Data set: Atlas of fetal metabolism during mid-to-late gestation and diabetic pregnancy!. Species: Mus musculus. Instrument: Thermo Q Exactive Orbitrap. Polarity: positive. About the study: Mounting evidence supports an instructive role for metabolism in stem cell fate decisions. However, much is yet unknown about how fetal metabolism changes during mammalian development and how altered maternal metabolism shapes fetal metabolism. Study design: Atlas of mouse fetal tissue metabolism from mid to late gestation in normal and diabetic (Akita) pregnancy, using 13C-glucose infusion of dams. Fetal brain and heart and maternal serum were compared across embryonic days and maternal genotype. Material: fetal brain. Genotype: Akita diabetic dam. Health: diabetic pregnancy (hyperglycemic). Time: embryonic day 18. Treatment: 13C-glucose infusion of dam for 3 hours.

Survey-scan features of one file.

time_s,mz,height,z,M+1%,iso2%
1617,150.0757,4.0e3,-,-,-
1620,171.1200,7.5e3,-,-,-
1620,104.0593,4.9e3,-,-,-
1620,118.0730,4.5e3,-,-,-
1620,240.1350,4.3e3,-,-,-
1620,380.3357,4.2e3,-,-,-
1624,212.0146,4.0e4,-,-,-
1624,187.2245,5.3e3,-,-,-
1624,570.4555,4.7e3,-,-,-
1624,153.0503,4.5e3,-,-,-
1624,226.1588,3.6e3,-,-,-
1627,171.0901,6.8e3,-,-,-
1627,164.1359,3.7e3,-,-,-
1631,212.0660,9.3e3,-,-,-
1631,143.0700,4.4e3,-,-,-
1631,371.3142,4.1e3,-,-,-
1631,536.1638,3.9e3,-,-,-
1638,245.2101,4.4e3,-,-,-
1638,254.1491,4.4e3,-,-,-
1638,366.2093,4.0e3,-,-,-
1641,215.1384,3.8e3,-,-,-
1645,212.0115,4.0e4,-,-,-
1648,212.0690,5.1e3,-,-,-
1651,331.1852,4.2e3,-,-,-
1651,241.2157,4.2e3,-,-,-
1655,239.1483,5.8e3,-,-,-
1655,217.0814,3.5e3,-,-,-
1658,460.0333,4.1e3,-,-,-
1666,118.1001,5.6e3,-,-,-
1666,104.0823,5.4e3,-,-,-
1666,422.1833,3.9e3,-,-,-
